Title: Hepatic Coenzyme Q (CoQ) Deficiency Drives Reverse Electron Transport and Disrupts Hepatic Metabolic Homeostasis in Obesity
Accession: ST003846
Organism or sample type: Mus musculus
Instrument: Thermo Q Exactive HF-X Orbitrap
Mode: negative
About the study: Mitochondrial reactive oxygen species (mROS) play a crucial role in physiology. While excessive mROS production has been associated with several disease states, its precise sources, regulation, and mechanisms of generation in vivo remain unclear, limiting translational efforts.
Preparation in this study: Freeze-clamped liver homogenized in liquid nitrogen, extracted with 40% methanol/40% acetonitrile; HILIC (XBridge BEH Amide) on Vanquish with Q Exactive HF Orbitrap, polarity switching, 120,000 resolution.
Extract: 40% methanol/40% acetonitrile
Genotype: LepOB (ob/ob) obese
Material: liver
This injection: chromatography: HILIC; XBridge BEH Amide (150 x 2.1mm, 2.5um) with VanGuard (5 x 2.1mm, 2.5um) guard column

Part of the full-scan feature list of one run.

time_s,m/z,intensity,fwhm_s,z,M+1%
694,220.945,1.7e4,153,-,-
695,121.030,1.4e5,171,-,-
695,162.960,1.3e5,302,-,-
695,100.986,1.2e5,53,-,-
695,95.980,1.2e5,154,-,-
695,176.984,1.0e5,201,-,-
695,228.932,9.3e4,127,-,-
695,82.030,9.2e4,53,-,-
695,179.038,7.0e4,19,-,-
695,310.935,6.4e4,228,-,-
695,182.989,2.9e4,125,-,-
696,286.974,8.3e4,232,-,-
696,294.904,3.6e4,148,-,-
696,156.944,2.8e4,24,-,-
696,236.879,2.6e4,122,-,-
696,181.917,2.4e4,49,-,-
696,336.776,2.3e4,166,-,-
696,392.938,2.3e4,194,-,-
696,222.915,2.1e4,126,-,-
696,410.988,1.6e4,86,-,-
698,376.907,2.8e4,127,-,-
703,103.957,1.3e5,138,-,-
703,238.878,2.5e4,139,-,-
703,262.908,1.6e4,126,-,-
710,158.911,1.0e5,17,-,-
711,156.944,2.5e4,13,-,-
713,204.914,2.0e4,142,-,-
713,198.991,1.8e4,28,-,-
715,158.911,9.0e4,6,-,-
721,181.917,1.8e4,12,-,-
727,96.970,1.4e5,16,-,-
729,135.093,1.9e4,199,-,-
730,146.909,2.2e4,117,-,-
730,452.893,2.0e4,140,-,-
730,181.917,2.0e4,158,-,-
730,157.873,1.7e4,47,-,-
731,158.910,1.1e5,16,-,-
731,334.896,2.0e4,129,-,-
739,154.062,2.0e5,70,1,8
739,96.970,1.6e5,34,-,-
739,246.981,1.4e5,272,-,-
739,158.910,1.3e5,11,-,-
739,270.003,6.2e4,108,-,-
739,271.999,2.4e4,120,-,-
739,116.973,1.6e4,153,-,-
740,112.923,1.8e5,57,-,-
740,179.038,6.8e4,55,-,-
743,535.084,1.7e4,24,2,67
744,140.986,2.7e4,37,-,-
745,263.013,3.0e4,232,-,-
745,510.935,1.6e4,41,-,-
750,345.016,2.2e4,182,-,-
750,198.991,1.7e4,9,-,-
757,99.926,6.5e4,24,-,-
759,141.047,2.0e4,17,-,-
759,143.992,1.6e4,39,-,-
760,381.009,6.1e4,36,-,-
760,404.971,4.8e4,154,-,-
760,328.985,4.5e4,224,-,-
760,421.002,3.4e4,34,-,-
760,178.903,2.8e4,85,-,-
760,305.023,2.7e4,52,-,-
760,141.048,2.3e4,23,-,-
760,374.993,2.2e4,34,-,-
760,218.999,2.2e4,43,-,-
760,273.883,2.1e4,14,-,-
760,398.954,1.7e4,24,-,-
760,438.946,1.7e4,32,-,-
763,444.963,2.8e4,148,-,-
763,332.982,2.0e4,33,-,-
763,192.955,1.9e4,96,-,-
764,486.974,2.5e4,38,-,-
764,463.012,1.8e4,30,-,-
766,213.086,3.6e4,13,-,-
766,468.924,1.9e4,133,-,-
767,131.083,1.3e5,17,1,5
767,131.035,5.3e4,91,-,-
767,145.051,2.9e4,64,-,-
769,136.863,1.9e5,16,-,-
769,117.019,5.9e4,47,-,-
770,90.971,2.1e5,122,-,-
770,158.910,1.4e5,16,-,-
770,100.986,1.2e5,12,-,-
770,176.818,1.7e4,11,-,-
771,96.976,1.8e5,22,-,-
771,147.947,1.3e5,6,-,-
771,294.942,7.7e4,8,-,-
771,240.908,7.0e4,7,-,-
771,156.943,4.2e4,10,-,-
771,177.949,4.2e4,10,-,-
771,100.968,3.5e4,11,-,-
771,198.990,3.2e4,13,-,-
771,235.920,3.0e4,8,-,-
771,175.953,2.9e4,19,-,-
771,318.885,2.6e4,9,-,-
771,179.945,2.6e4,10,-,-
771,115.004,2.5e4,43,-,-
771,103.004,2.3e4,9,-,-
771,298.933,2.3e4,7,-,-
771,251.961,2.2e4,106,-,-
773,234.921,2.1e5,10,-,-
773,296.937,7.8e4,7,-,-
773,78.959,6.6e4,62,-,-
773,180.941,6.3e4,7,-,-
773,312.898,5.9e4,11,1,17
773,237.916,4.5e4,7,-,-
773,316.889,4.3e4,7,-,-
773,260.953,4.2e4,8,-,-
773,239.911,3.7e4,8,-,-
773,156.997,3.3e4,48,-,-
773,200.986,3.2e4,10,-,-
773,294.888,2.3e4,10,-,-
773,158.939,2.0e4,8,-,-
773,258.918,1.8e4,6,-,-
773,100.969,1.7e4,18,-,-
773,374.861,1.7e4,6,-,-
773,315.927,1.6e4,11,-,-
773,317.923,1.6e4,8,-,-
774,240.871,9.7e4,7,-,-
774,639.100,7.6e4,10,2,44
774,234.872,5.8e4,7,-,-
774,237.871,5.4e4,7,-,-
774,238.870,5.4e4,8,-,-
774,236.871,3.6e4,6,-,-
774,242.873,3.5e4,7,-,-
774,239.872,3.4e4,7,-,-
774,162.894,3.0e4,7,-,-
774,159.894,2.2e4,7,-,-
774,160.893,1.9e4,8,-,-
774,156.895,1.7e4,13,-,-
776,88.988,1.6e4,7,-,-
777,96.960,2.1e5,8,-,-
777,200.945,2.2e4,7,-,-
778,192.912,2.1e5,8,-,-
778,99.926,1.7e5,7,-,-
778,82.030,9.0e4,36,-,-
778,274.879,6.0e4,7,1,13
778,144.916,3.5e4,11,-,-
778,176.895,2.9e4,8,-,-
778,237.953,2.7e4,8,-,-
778,134.895,2.2e4,8,-,-
778,141.921,1.7e4,8,-,-
780,236.953,1.9e5,8,-,-
780,121.030,1.5e5,26,-,-
780,273.883,1.1e5,8,1,8
780,114.934,1.0e5,8,-,-
780,196.902,8.1e4,8,-,-
780,350.861,7.0e4,8,1,26
780,273.891,6.3e4,11,1,19
780,118.927,5.8e4,10,-,-
780,255.881,3.6e4,11,-,-
780,196.905,3.4e4,8,-,-
780,314.930,3.3e4,8,-,-
780,426.022,3.1e4,18,-,-
780,270.889,2.6e4,10,-,-
780,177.903,1.8e4,12,-,-
781,101.061,1.8e5,327,-,-
781,166.984,8.1e4,34,-,-
781,174.947,2.6e4,18,-,-
781,535.084,2.2e4,11,2,54
781,358.945,1.6e4,29,-,-
783,154.062,2.0e5,72,-,-
783,95.980,1.7e5,38,-,-
783,78.959,1.4e5,21,-,-
783,191.020,9.7e4,36,1,6
783,179.038,8.1e4,68,-,-
783,178.973,6.8e4,24,-,-
783,173.105,3.0e4,15,-,-
783,178.984,2.9e4,21,-,-
783,260.976,2.6e4,22,-,-
783,126.905,2.0e4,34,-,-
783,114.936,1.6e4,45,-,-
784,256.961,5.5e4,140,-,-
784,282.958,3.0e4,15,-,-
784,197.998,1.7e4,83,-,-
785,100.986,1.5e5,119,-,-
785,276.941,1.8e4,38,-,-
785,286.912,1.6e4,17,-,-
790,96.977,1.2e5,14,-,-
791,257.016,2.4e4,73,-,-
793,114.902,1.5e5,13,-,-
794,82.030,1.0e5,30,-,-
794,254.961,4.8e4,90,-,-
794,304.188,3.5e4,10,-,-
794,230.151,1.8e4,8,-,-
795,176.984,1.1e5,88,-,-
795,334.939,1.9e4,69,-,-
798,96.976,1.4e5,20,-,-
801,96.977,1.2e5,37,-,-
801,251.961,1.8e4,51,-,-
804,134.973,3.5e4,54,-,-
805,136.863,2.1e5,23,-,-
805,112.923,2.0e5,45,-,-
805,114.902,1.5e5,13,-,-
805,158.911,1.2e5,26,-,-
805,370.869,2.4e4,88,-,-
806,156.944,5.6e4,38,-,-
806,120.017,2.7e4,146,-,-
808,146.966,3.7e4,18,-,-
808,159.887,3.2e4,71,-,-
811,136.863,1.9e5,6,-,-
814,158.910,1.2e5,14,-,-
815,96.970,1.3e5,11,-,-
815,214.833,2.3e4,141,-,-
821,221.031,3.0e4,138,-,-
826,185.091,4.9e4,20,-,-
828,227.102,1.7e5,22,-,-
828,121.030,1.4e5,127,-,-
828,313.931,6.0e4,60,-,-
828,235.954,5.9e4,80,-,-
828,178.984,2.9e4,40,-,-
828,278.001,2.6e4,22,-,-
828,319.064,2.4e4,14,-,-
828,229.081,2.0e4,21,-,-
829,82.030,9.4e4,26,-,-
829,173.000,2.0e4,39,-,-
829,94.998,1.8e4,53,-,-
831,96.970,1.2e5,31,-,-
831,156.944,5.3e4,17,-,-
832,172.999,1.9e4,35,-,-
832,94.997,1.7e4,36,-,-
835,103.957,9.8e4,17,-,-
835,179.038,7.5e4,14,1,9
840,121.014,1.9e4,149,-,-
842,290.188,1.7e4,34,-,-
846,158.910,1.7e5,30,-,-
847,101.061,1.7e5,19,-,-
847,96.977,1.1e5,58,-,-
847,214.798,3.1e4,41,-,-
849,179.038,7.2e4,7,-,-
850,232.764,1.9e5,37,-,-
850,230.766,1.3e5,50,-,-
850,234.762,1.3e5,43,-,-
850,114.921,9.8e4,144,-,-
850,160.908,6.3e4,142,-,-
850,236.759,5.1e4,34,-,-
850,116.918,3.3e4,139,-,-
850,118.897,3.1e4,90,-,-
850,178.816,2.6e4,49,-,-
850,336.776,2.3e4,101,-,-
850,140.987,1.7e4,16,-,-
851,103.957,9.6e4,23,-,-
851,82.030,9.0e4,13,-,-
851,114.920,7.2e4,101,-,-
855,101.061,1.9e5,11,-,-
855,96.970,9.1e4,8,-,-
855,140.986,2.0e4,19,-,-
856,178.985,2.4e4,53,-,-
862,96.970,9.9e4,22,-,-
862,82.030,9.7e4,37,-,-
862,176.843,2.4e4,64,-,-
863,172.918,1.7e4,34,-,-
871,179.038,8.8e4,22,-,-
874,158.910,1.2e5,12,-,-
880,386.921,4.0e4,149,-,-
880,178.985,2.4e4,38,-,-
880,140.987,1.9e4,22,-,-
886,94.998,1.6e4,19,-,-
894,100.986,1.4e5,17,-,-
895,179.038,7.5e4,26,-,-
898,238.946,2.8e4,97,-,-
898,338.774,1.6e4,30,-,-
899,101.061,1.8e5,46,-,-
899,158.910,1.3e5,24,-,-
899,280.957,1.3e5,152,-,-
899,82.030,1.1e5,20,-,-
899,370.890,3.3e4,146,-,-
899,212.835,2.6e4,139,-,-
900,176.984,1.1e5,53,-,-
900,134.973,3.4e4,88,-,-
900,428.932,3.4e4,288,-,-
905,232.764,1.8e5,27,-,-
905,304.918,7.0e4,142,-,-
906,95.980,1.8e5,49,-,-
906,147.947,1.8e5,133,-,-
906,179.038,8.4e4,26,-,-
906,207.830,2.9e4,27,-,-
906,214.798,2.7e4,29,-,-
906,78.967,2.3e4,148,-,-
908,114.902,2.1e5,104,-,-
908,230.766,1.3e5,25,-,-
908,234.762,1.2e5,29,-,-
908,203.835,1.0e5,129,-,-
908,223.799,9.9e4,37,1,9
908,116.900,9.3e4,37,-,-
908,346.929,8.0e4,149,-,-
908,159.887,3.3e4,28,-,-
908,77.970,3.3e4,149,-,-
908,222.915,2.8e4,84,-,-
908,180.935,2.6e4,29,-,-
908,251.839,2.4e4,139,-,-
908,176.817,2.1e4,33,-,-
908,216.796,1.9e4,17,-,-
908,146.966,1.9e4,17,-,-
908,334.778,1.8e4,33,-,-
908,150.938,1.6e4,50,-,-
909,98.972,2.0e5,32,-,-
909,158.910,1.4e5,9,-,-
909,205.833,9.3e4,128,-,-
909,264.926,7.0e4,102,-,-
909,116.899,6.1e4,129,-,-
909,236.759,3.6e4,29,-,-
909,212.800,2.7e4,33,-,-
909,262.908,2.3e4,128,-,-
909,236.992,2.2e4,26,-,-
909,94.998,1.8e4,31,-,-
909,298.901,1.8e4,77,-,-
909,294.765,1.6e4,50,-,-
910,240.964,1.8e5,252,1,7
910,101.061,1.7e5,12,-,-
910,96.977,1.1e5,19,-,-
910,198.954,1.0e5,104,-,-
910,221.801,9.4e4,37,-,-
912,362.960,6.0e4,336,-,-
912,138.860,4.9e4,34,-,-
912,173.962,1.9e4,38,-,-
912,328.879,1.7e4,121,-,-
918,158.911,1.1e5,23,-,-
919,322.967,1.2e5,189,1,9
919,422.915,4.9e4,38,-,-
919,364.873,2.3e4,41,-,-
919,520.949,1.8e4,26,-,-
920,101.061,1.7e5,8,-,-
920,96.976,1.4e5,27,-,-
920,338.999,9.3e4,120,1,10
920,356.943,5.8e4,38,-,-
920,248.961,5.7e4,36,-,-
920,340.912,4.7e4,46,-,-
920,380.904,4.2e4,86,-,-
920,206.950,3.8e4,43,-,-
920,236.971,2.7e4,30,-,-
920,330.964,2.3e4,24,-,-
920,462.907,2.2e4,40,-,-
920,176.989,2.0e4,23,-,-
920,446.876,2.0e4,43,-,-
922,216.944,2.7e4,27,-,-
922,504.918,2.1e4,38,-,-
922,239.872,1.6e4,23,-,-
925,165.020,4.3e4,65,-,-
926,220.996,1.7e5,29,1,9
926,175.996,1.2e5,41,1,22
926,290.971,9.3e4,21,-,-
926,398.954,6.3e4,20,1,14
926,438.946,3.6e4,33,-,-
926,238.870,3.4e4,17,-,-
926,237.871,2.9e4,21,-,-
926,372.974,2.0e4,23,-,-
926,158.993,2.0e4,44,-,-
926,196.905,1.8e4,17,-,-
926,242.873,1.8e4,20,-,-
926,236.871,1.6e4,31,-,-
926,202.988,1.6e4,17,-,-
928,332.982,1.1e5,19,1,7
928,240.871,3.8e4,23,-,-
928,217.061,2.9e4,14,-,-
928,156.997,2.7e4,23,-,-
928,496.988,2.0e4,18,-,-
928,498.901,1.6e4,12,-,-
929,176.949,2.1e5,16,-,-
929,236.916,1.7e5,9,-,-
929,374.992,1.5e5,17,1,11
929,238.912,1.2e5,9,-,-
929,178.945,7.4e4,10,-,-
929,414.985,6.0e4,19,1,14
929,294.942,5.4e4,10,-,-
929,274.940,5.3e4,24,-,-
929,178.986,5.2e4,23,-,-
929,235.974,4.6e4,37,-,-
929,296.937,3.8e4,9,-,-
929,314.894,3.4e4,7,-,-
929,202.026,3.0e4,28,-,-
929,156.943,2.8e4,24,-,-
929,480.957,2.7e4,20,-,-
929,316.950,2.7e4,16,-,-
929,232.929,2.7e4,20,-,-
929,237.916,2.4e4,9,-,-
929,315.927,2.3e4,11,-,-
929,177.949,2.2e4,9,-,-
929,234.872,2.2e4,20,-,-
929,316.889,1.9e4,6,-,-
929,240.908,1.7e4,8,-,-
929,239.911,1.6e4,7,-,-
930,99.926,2.0e5,9,-,-
930,272.883,1.8e5,17,-,-
930,117.929,1.5e5,10,1,7
930,192.912,9.4e4,13,-,-
930,381.009,7.0e4,31,-,-
930,114.934,6.3e4,11,-,-
930,255.881,5.9e4,7,-,-
930,144.916,5.4e4,6,-,-
930,236.953,5.3e4,20,-,-
930,456.995,5.2e4,17,1,16
930,118.927,4.4e4,9,-,-
930,196.902,3.5e4,7,-,-
930,273.883,2.9e4,13,-,-
930,235.920,2.8e4,10,-,-
930,274.879,2.8e4,7,-,-
930,136.975,2.5e4,43,-,-
930,216.946,2.3e4,10,-,-
930,260.953,2.1e4,9,-,-
